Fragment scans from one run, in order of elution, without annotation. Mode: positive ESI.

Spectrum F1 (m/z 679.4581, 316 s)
# mass  Int.
89.059  8
155.095  8
156.074  8
175.132  19
259.170  13
301.252  9
306.028  10
335.158  9
371.167  11
384.270  9
559.261  9
584.333  9
677.405  13
679.460  999

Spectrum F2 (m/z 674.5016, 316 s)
# mass  Int.
117.094  225
175.133  350
233.175  378
245.190  110
280.198  116
287.177  94
315.191  165
360.255  104
469.267  125
650.663  113
656.368  107
657.475  381
658.478  168
674.509  999

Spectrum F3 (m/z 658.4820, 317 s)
# mass  Int.
117.090  878
175.133  999
176.104  87
185.151  191
233.176  562
269.211  136
291.213  289
298.230  89
309.222  117
349.256  134
484.163  121
655.261  91
655.331  193
658.487  121

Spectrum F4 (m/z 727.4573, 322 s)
# mass  Int.
323.260  39
357.280  36
358.285  35
413.266  247
414.273  66
415.281  999
416.285  326
417.285  48
433.292  170
434.293  58
485.257  28
667.329  25
725.339  40

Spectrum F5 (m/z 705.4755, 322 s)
# mass  Int.
167.107  31
201.164  54
215.179  45
247.166  31
337.252  122
338.258  42
339.266  40
355.263  440
356.266  112
357.279  999
358.283  229
373.272  366
374.279  132
375.289  110

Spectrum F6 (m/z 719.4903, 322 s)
# mass  Int.
243.211  59
247.173  79
319.243  54
337.250  152
339.268  60
355.263  508
356.268  134
357.278  999
358.281  307
373.272  492
374.275  102
375.284  77
410.330  83
413.265  57

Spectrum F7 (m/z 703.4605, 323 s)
# mass  Int.
195.136  72
211.148  55
225.164  48
319.240  61
337.252  319
338.249  54
339.269  105
355.262  999
356.266  203
357.281  799
358.280  161
373.275  799
374.275  143
375.288  117

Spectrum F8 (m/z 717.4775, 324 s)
# mass  Int.
135.119  108
213.164  184
225.163  85
263.181  103
337.250  377
355.263  999
356.265  153
357.156  90
357.250  87
357.279  244
371.162  123
373.274  906
374.272  178
644.338  96

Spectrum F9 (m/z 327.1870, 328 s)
# mass  Int.
91.052  688
101.084  351
144.096  405
147.116  662
149.131  999
155.017  351
155.054  459
185.029  742
187.027  702
231.077  364
251.992  405
271.137  513
317.165  405
325.254  459

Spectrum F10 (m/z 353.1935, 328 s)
# mass  Int.
95.048  85
109.102  83
172.146  96
173.067  93
174.135  91
185.029  146
197.026  157
233.193  77
291.163  69
293.175  157
313.178  184
331.194  277
351.206  149
353.198  999

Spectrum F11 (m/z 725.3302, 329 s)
# mass  Int.
129.072  179
225.165  168
283.200  288
286.200  137
394.233  137
485.247  168
545.838  151
605.296  210
645.319  204
665.305  361
667.325  232
722.372  204
723.482  148
725.339  999

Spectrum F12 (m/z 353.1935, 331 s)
# mass  Int.
95.086  58
151.149  100
217.205  28
233.145  61
240.131  29
249.955  33
291.201  31
293.176  150
310.891  33
313.178  30
331.192  49
351.173  34
351.217  76
353.195  999

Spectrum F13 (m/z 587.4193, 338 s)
# mass  Int.
89.059  42
133.086  59
177.112  25
199.169  999
200.173  150
201.174  25
569.391  171
570.393  48
584.280  21
587.418  120

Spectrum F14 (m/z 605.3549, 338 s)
# mass  Int.
133.086  30
199.170  22
225.145  17
263.150  18
281.121  17
323.852  17
375.184  17
393.206  18
515.202  17
538.865  18
547.346  112
548.351  51
602.400  18
605.352  999

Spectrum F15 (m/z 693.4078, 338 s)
# mass  Int.
89.059  29
96.061  26
179.141  29
199.168  58
349.187  40
363.194  27
371.162  230
517.298  26
522.284  27
635.407  106
636.402  40
691.339  27
691.465  55
693.405  999

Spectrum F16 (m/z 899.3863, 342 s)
# mass  Int.
155.087  130
181.097  117
195.116  125
283.183  95
330.129  95
337.238  132
657.329  167
779.345  140
820.576  152
837.376  195
839.377  292
840.393  117
897.413  727
899.395  999

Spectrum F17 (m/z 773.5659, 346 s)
# mass  Int.
99.079  117
117.092  759
132.103  99
133.088  133
135.084  143
175.133  999
233.179  227
292.215  125
344.220  102
433.190  143
769.397  122
770.408  178
771.473  112
773.560  268

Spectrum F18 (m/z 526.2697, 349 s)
# mass  Int.
121.102  117
133.101  150
147.118  95
203.179  205
204.185  96
285.185  136
345.205  254
405.227  486
406.235  113
465.246  999
466.252  250
523.292  303
524.288  129
526.269  787

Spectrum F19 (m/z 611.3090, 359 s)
# mass  Int.
145.102  37
147.116  36
173.133  91
229.193  81
311.196  55
371.221  47
431.239  66
432.243  42
491.262  190
549.303  44
551.282  314
552.291  101
609.324  85
611.303  999

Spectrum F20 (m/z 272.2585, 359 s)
# mass  Int.
81.072  107
109.100  161
113.099  83
120.093  96
163.148  201
173.131  86
189.169  118
212.240  402
213.242  107
230.246  999
231.251  177
241.157  86
254.245  214
272.260  560

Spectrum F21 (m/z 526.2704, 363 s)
# mass  Int.
119.087  226
133.100  221
147.116  356
199.168  223
203.180  900
204.185  192
345.202  182
405.227  347
406.237  156
465.244  700
466.252  171
523.285  163
524.298  139
526.273  999

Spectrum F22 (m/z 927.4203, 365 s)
# mass  Int.
133.089  38
171.119  67
305.181  45
567.301  54
627.311  43
687.333  57
747.369  42
807.371  107
865.423  47
867.400  196
925.449  153
925.527  91
925.572  60
927.426  999

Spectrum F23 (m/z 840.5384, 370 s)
# mass  Int.
133.086  24
227.199  31
228.203  25
229.207  14
639.360  16
836.541  13
836.586  25
837.502  162
838.006  145
838.508  78
839.008  25
840.538  999

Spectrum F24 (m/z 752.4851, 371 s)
# mass  Int.
89.059  28
133.086  37
177.111  29
221.140  17
227.200  21
228.205  18
291.232  14
551.304  25
749.450  177
749.952  136
750.451  77
750.952  22
752.485  999

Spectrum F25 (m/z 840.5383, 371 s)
# mass  Int.
89.059  16
133.087  12
227.201  44
228.204  23
639.353  22
836.592  24
837.506  67
837.580  12
838.006  60
838.504  47
839.014  17
840.539  999

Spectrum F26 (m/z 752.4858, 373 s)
# mass  Int.
89.060  21
133.086  24
227.201  19
228.204  18
551.303  31
749.453  31
749.952  37
750.456  18
752.485  999

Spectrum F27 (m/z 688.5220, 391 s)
# mass  Int.
85.102  267
87.043  194
89.059  515
127.147  240
133.088  244
177.117  280
242.283  190
297.204  208
303.233  280
323.852  194
327.231  258
671.485  371
685.407  244
688.513  999

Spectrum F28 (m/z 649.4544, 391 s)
# mass  Int.
89.056  29
133.082  79
146.094  39
159.108  30
295.177  34
309.197  29
471.275  54
509.308  44
531.288  32
591.337  32
592.311  28
646.395  45
647.414  40
649.452  999

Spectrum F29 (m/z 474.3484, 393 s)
# mass  Int.
99.080  62
108.085  82
109.102  66
117.090  999
118.093  82
146.112  93
163.148  75
175.132  450
233.174  162
233.227  89
307.111  153
363.173  265
419.234  244
474.353  170

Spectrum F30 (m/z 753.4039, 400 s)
# mass  Int.
307.265  64
453.293  53
513.323  159
573.341  110
631.380  68
633.364  155
691.408  55
693.385  237
694.388  155
749.471  319
750.471  238
751.426  439
751.521  108
753.403  999

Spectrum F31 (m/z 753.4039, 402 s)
# mass  Int.
89.059  58
357.276  59
453.291  81
513.317  55
514.322  65
573.343  83
633.363  143
693.388  162
694.377  119
749.474  94
750.470  108
751.425  280
751.523  165
753.402  999

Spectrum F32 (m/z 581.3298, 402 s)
# mass  Int.
109.102  38
133.100  38
147.081  43
199.127  41
227.201  290
228.197  46
401.269  120
402.270  60
461.288  249
462.290  106
521.310  251
522.311  116
579.352  177
581.330  999

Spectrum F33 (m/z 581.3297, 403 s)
# mass  Int.
133.084  38
163.146  38
177.110  38
227.198  92
319.265  38
401.263  68
459.302  74
461.285  187
462.291  73
519.320  42
521.312  172
522.306  88
579.351  182
581.331  999

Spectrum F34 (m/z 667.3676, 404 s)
# mass  Int.
89.059  37
133.086  55
177.113  29
188.103  13
221.136  18
547.320  14
607.344  27
663.456  12
664.384  18
664.466  28
665.091  42
665.387  218
665.760  28
667.367  999

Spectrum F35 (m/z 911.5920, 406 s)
# mass  Int.
95.083  8
133.087  13
247.202  8
255.233  66
256.233  52
433.324  12
849.432  8
850.419  8
907.496  9
907.643  62
908.641  45
909.453  52
909.606  13
911.592  999

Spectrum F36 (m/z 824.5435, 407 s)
# mass  Int.
133.084  15
255.230  20
256.235  31
595.333  23
820.584  24
821.594  15
824.543  999

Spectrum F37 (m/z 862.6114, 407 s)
# mass  Int.
89.058  67
133.085  100
221.139  21
255.232  999
256.236  197
257.240  23
845.590  22
862.607  551

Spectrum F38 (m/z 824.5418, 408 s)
# mass  Int.
255.229  24
256.236  19
595.334  17
820.596  28
824.543  999

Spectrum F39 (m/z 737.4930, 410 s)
# mass  Int.
735.488  999
737.494  106

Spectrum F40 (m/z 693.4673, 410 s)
# mass  Int.
691.461  999
693.466  104

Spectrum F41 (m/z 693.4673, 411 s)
# mass  Int.
691.461  999
693.467  100

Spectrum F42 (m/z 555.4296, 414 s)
# mass  Int.
89.060  23
133.085  30
255.232  999
256.236  169
257.238  23
537.399  177
538.403  43
555.430  68

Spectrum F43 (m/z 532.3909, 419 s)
# mass  Int.
77.061  111
93.070  91
99.079  94
115.078  113
117.091  999
118.094  98
146.112  240
175.101  111
175.133  607
176.135  185
204.156  130
233.176  411
291.211  137
529.339  206

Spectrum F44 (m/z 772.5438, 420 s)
# mass  Int.
143.109  31
171.138  999
172.142  110
177.112  48
215.165  30
237.164  24
303.219  24
471.347  27
510.492  31
549.331  33
768.527  28
769.509  31
770.507  34
772.546  561

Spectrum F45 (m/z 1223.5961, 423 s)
# mass  Int.
115.055  695
175.147  651
219.125  760
234.136  673
467.311  695
625.847  738
1044.558  825
1103.451  716
1103.595  760
1147.443  673
1163.599  760
1164.657  760
1219.555  999
1220.668  890

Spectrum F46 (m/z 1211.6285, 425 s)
# mass  Int.
169.119  134
227.185  116
413.315  116
478.358  104
639.545  113
820.461  104
911.477  107
972.537  155
1087.619  128
1147.613  143
1149.608  119
1152.581  143
1209.637  387
1211.635  999

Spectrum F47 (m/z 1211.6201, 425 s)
# mass  Int.
171.123  120
752.081  122
877.027  108
971.533  199
977.643  131
1092.564  151
1093.586  185
1142.640  154
1151.614  188
1202.408  125
1208.656  125
1209.250  105
1209.644  472
1211.629  999

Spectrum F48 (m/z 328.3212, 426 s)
# mass  Int.
81.069  68
90.091  435
91.093  71
117.071  68
147.082  81
161.130  66
179.180  61
187.106  66
191.178  71
207.213  205
242.145  61
315.983  73
317.209  81
328.317  999

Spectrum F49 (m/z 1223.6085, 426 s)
# mass  Int.
255.173  89
612.403  95
727.380  89
841.923  95
863.504  184
938.487  95
984.572  89
1045.562  92
1103.602  109
1104.587  109
1105.581  122
1163.579  234
1164.585  111
1223.620  999

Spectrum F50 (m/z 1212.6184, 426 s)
# mass  Int.
646.419  113
851.472  138
971.547  193
1091.582  278
1092.575  121
1149.602  184
1150.624  129
1151.584  195
1152.614  179
1208.634  127
1209.123  113
1209.633  589
1210.633  300
1212.627  999

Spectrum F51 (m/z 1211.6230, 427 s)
# mass  Int.
181.101  106
293.230  84
361.247  84
634.131  80
793.465  93
850.066  95
911.517  112
1032.566  147
1149.623  160
1151.630  218
1152.585  199
1208.635  108
1209.655  359
1211.617  999

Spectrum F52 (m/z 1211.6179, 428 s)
# mass  Int.
181.098  140
510.724  115
563.347  115
577.337  126
911.514  140
1029.576  135
1031.544  187
1032.552  104
1047.876  104
1091.585  148
1151.584  203
1152.604  137
1209.631  892
1211.621  999

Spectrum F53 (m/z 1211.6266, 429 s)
# mass  Int.
211.147  70
353.273  99
971.548  87
1029.540  78
1031.556  134
1091.563  128
1091.609  117
1142.717  70
1149.638  117
1151.593  233
1152.612  76
1153.609  96
1209.652  293
1211.617  999

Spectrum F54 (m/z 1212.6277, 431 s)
# mass  Int.
663.310  152
792.470  189
881.972  168
912.541  160
972.541  156
1031.532  325
1033.534  160
1091.580  181
1092.575  226
1151.596  469
1152.607  288
1209.646  687
1210.640  345
1212.616  999

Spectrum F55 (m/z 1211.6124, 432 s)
# mass  Int.
85.063  104
215.179  101
307.183  109
455.353  123
507.315  129
791.490  104
1091.571  138
1149.613  109
1150.603  129
1151.598  244
1207.609  107
1207.681  146
1209.650  370
1211.623  999

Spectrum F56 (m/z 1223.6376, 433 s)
# mass  Int.
311.211  112
622.016  171
697.402  109
830.289  119
863.493  145
883.565  119
892.005  119
923.526  198
985.253  115
1103.588  260
1105.588  112
1163.602  231
1164.594  201
1223.622  999

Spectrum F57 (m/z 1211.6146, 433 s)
# mass  Int.
130.077  79
251.184  105
277.194  101
281.165  97
291.234  72
542.421  79
1031.558  258
1088.741  97
1089.621  95
1091.566  157
1092.564  115
1151.599  232
1209.647  222
1211.612  999

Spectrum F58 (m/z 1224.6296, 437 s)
# mass  Int.
225.165  161
804.929  141
921.931  141
984.529  274
1043.552  149
1044.560  145
1071.704  259
1072.697  168
1103.567  341
1163.616  427
1164.634  215
1221.632  172
1222.610  172
1224.616  999

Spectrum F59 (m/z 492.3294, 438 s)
# mass  Int.
81.071  42
89.059  94
149.129  42
171.134  70
177.113  48
233.197  52
243.157  58
283.263  999
284.266  222
297.233  56
337.249  48
338.259  44
471.332  50
490.391  174

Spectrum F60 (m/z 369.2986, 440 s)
# mass  Int.
104.072  55
119.079  57
231.211  41
335.288  45
351.266  53
366.873  39
369.294  999

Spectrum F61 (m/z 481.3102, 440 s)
# mass  Int.
87.044  28
89.059  124
117.094  22
124.080  28
133.084  120
171.136  24
177.109  96
210.118  27
221.140  25
283.264  777
284.265  151
285.275  30
479.339  28
481.305  999

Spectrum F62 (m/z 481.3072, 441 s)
# mass  Int.
89.060  64
133.086  129
134.092  24
177.112  37
199.166  52
221.137  25
239.234  34
265.166  21
283.262  401
284.268  71
327.297  21
428.807  24
478.299  33
481.308  999

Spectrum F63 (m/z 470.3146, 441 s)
# mass  Int.
90.067  57
123.117  67
133.090  94
144.079  55
166.093  54
167.095  51
231.841  61
239.236  135
283.263  999
284.268  170
285.032  67
307.216  75
467.287  51
470.311  198

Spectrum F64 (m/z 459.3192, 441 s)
# mass  Int.
80.055  56
89.061  172
109.103  64
133.086  299
135.100  57
177.115  132
187.082  49
199.128  51
283.232  81
283.263  999
284.266  299
327.201  79
385.805  56
397.201  49

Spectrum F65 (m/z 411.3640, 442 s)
# mass  Int.
97.065  56
104.053  279
121.101  48
133.031  208
137.133  87
150.057  999
163.150  63
305.106  56
366.294  154
395.299  67
409.178  52
409.242  99
409.290  58
411.361  214

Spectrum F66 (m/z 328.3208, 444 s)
# mass  Int.
97.099  94
123.064  88
129.080  44
165.135  58
242.252  72
265.158  66
286.309  121
310.306  85
311.292  300
326.381  127
328.323  999

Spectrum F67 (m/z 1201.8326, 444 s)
# mass  Int.
155.833  82
237.152  75
253.194  80
547.369  80
564.959  77
621.377  89
851.603  96
1084.830  77
1098.601  98
1142.293  103
1142.625  80
1152.062  80
1171.070  115
1201.833  999

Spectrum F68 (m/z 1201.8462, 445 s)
# mass  Int.
144.089  69
175.148  72
212.872  72
267.218  125
327.232  98
459.457  80
606.881  74
647.380  69
761.500  89
763.527  94
1052.017  78
1079.632  67
1198.887  125
1201.829  999

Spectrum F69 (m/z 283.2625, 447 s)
# mass  Int.
88.076  29
95.084  49
123.114  49
125.095  38
159.116  48
171.139  38
188.155  46
238.155  32
242.255  30
242.285  29
247.242  40
265.253  36
275.948  51
283.265  999

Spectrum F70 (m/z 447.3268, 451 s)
# mass  Int.
109.103  63
149.025  59
149.135  48
163.095  78
166.099  67
283.264  999
284.265  181
309.313  52
370.333  55
400.245  59
427.367  52
437.863  50
445.255  113
445.325  54

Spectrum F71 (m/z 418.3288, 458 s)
# mass  Int.
117.075  69
136.076  49
140.151  57
149.056  73
223.117  46
243.186  55
243.220  57
249.098  35
325.284  42
380.353  64
401.356  69
416.272  38
418.332  999

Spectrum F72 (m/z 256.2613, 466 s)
# mass  Int.
89.058  86
128.106  64
154.097  111
157.102  73
161.067  76
201.204  76
218.864  70
256.264  999

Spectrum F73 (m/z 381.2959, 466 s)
# mass  Int.
109.101  123
113.060  74
114.091  94
132.100  57
140.154  94
144.985  83
161.133  103
191.178  80
321.320  57
379.356  92
381.298  999

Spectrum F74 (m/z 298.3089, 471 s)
# mass  Int.
83.085  55
109.100  113
125.126  67
137.137  77
185.132  58
251.148  106
253.214  53
256.212  142
256.266  999
257.204  53
257.238  89
257.281  108
258.938  60
298.309  332

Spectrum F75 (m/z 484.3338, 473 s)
# mass  Int.
85.102  199
87.046  81
89.056  159
133.085  125
210.123  115
233.181  81
259.159  149
267.264  106
311.292  999
311.340  100
312.301  367
313.294  109
377.212  87
464.269  125

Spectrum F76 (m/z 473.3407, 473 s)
# mass  Int.
83.086  91
87.040  137
89.058  513
109.103  91
117.092  91
133.087  317
175.130  89
221.135  85
233.173  99
267.265  89
311.297  999
312.298  325
471.312  206
471.354  163

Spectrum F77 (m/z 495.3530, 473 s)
# mass  Int.
89.059  277
109.102  34
133.085  270
146.095  49
177.120  36
185.115  40
230.082  37
311.294  999
312.297  253
366.263  37
460.289  45
480.420  35
481.279  35
493.339  49

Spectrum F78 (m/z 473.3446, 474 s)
# mass  Int.
83.087  67
89.061  261
115.110  125
117.091  238
131.071  76
133.087  477
173.136  71
221.142  120
233.170  87
251.045  74
311.295  999
312.296  386
313.300  78
471.324  94

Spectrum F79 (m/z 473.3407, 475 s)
# mass  Int.
80.055  60
89.058  301
101.099  57
108.090  126
117.089  107
133.084  211
145.834  74
177.056  102
177.113  165
203.063  55
311.293  999
312.295  337
324.325  57
471.334  117

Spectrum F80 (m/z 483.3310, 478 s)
# mass  Int.
81.031  33
87.045  81
144.077  37
155.006  34
177.118  34
214.158  22
220.886  48
284.783  38
312.295  23
458.286  22
462.403  27
481.236  25
481.363  30
483.332  999

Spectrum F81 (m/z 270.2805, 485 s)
# mass  Int.
85.098  86
98.097  53
99.081  53
159.018  31
186.023  28
227.140  45
252.163  47
252.265  42
259.179  47
270.279  999

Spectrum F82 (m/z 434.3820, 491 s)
# mass  Int.
89.059  88
98.983  55
122.989  62
199.011  95
229.012  60
240.876  60
281.106  58
311.264  111
311.296  999
312.304  74
375.295  72
377.362  58
417.369  82
432.031  72

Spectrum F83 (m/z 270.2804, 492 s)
# mass  Int.
84.080  73
90.056  33
111.115  35
252.256  39
253.219  33
270.279  999

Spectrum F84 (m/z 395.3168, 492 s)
# mass  Int.
80.057  114
249.057  76
348.328  47
353.281  47
377.351  76
393.215  111
393.321  59
395.313  999

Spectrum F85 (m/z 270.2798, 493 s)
# mass  Int.
85.104  160
90.055  49
187.127  65
197.851  100
228.147  43
253.273  65
270.277  999

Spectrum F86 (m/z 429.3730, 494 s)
# mass  Int.
98.016  107
125.061  104
133.101  95
165.090  999
166.053  129
177.089  104
191.111  300
205.128  192
219.138  120
219.208  95
233.158  98
289.220  154
427.300  574
429.368  835

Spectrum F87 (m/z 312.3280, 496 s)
# mass  Int.
109.102  86
157.089  43
164.890  48
197.056  65
239.150  59
275.270  62
295.224  67
296.188  59
297.090  46
310.208  46
310.303  143
312.328  999

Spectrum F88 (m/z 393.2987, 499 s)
# mass  Int.
114.136  71
149.025  46
149.042  94
150.027  111
183.135  54
184.075  91
321.176  51
389.172  46
391.165  100
393.300  999

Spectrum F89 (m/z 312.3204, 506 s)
# mass  Int.
113.963  47
156.139  86
165.162  55
219.171  61
251.236  63
308.857  80
310.308  58
312.324  999

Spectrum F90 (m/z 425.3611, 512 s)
# mass  Int.
86.097  25
87.040  42
101.096  26
102.100  22
126.085  30
132.091  24
221.136  24
227.199  25
283.169  22
345.281  23
361.818  26
384.742  26
416.045  34
425.361  999

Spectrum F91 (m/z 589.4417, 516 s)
# mass  Int.
87.043  200
99.079  244
108.085  165
115.112  494
117.090  999
137.108  159
173.151  327
175.133  680
233.172  299
263.712  167
558.012  274
568.506  165
586.055  156
587.059  195

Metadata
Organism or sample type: Homo sapiens
Mass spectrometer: maXis
Preparation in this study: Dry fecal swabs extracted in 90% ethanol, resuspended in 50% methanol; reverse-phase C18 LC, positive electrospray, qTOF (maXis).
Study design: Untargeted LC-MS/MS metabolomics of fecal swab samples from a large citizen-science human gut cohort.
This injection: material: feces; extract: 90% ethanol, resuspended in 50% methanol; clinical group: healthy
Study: AmericanGut3K dataset
Tags: Fecal
MassIVE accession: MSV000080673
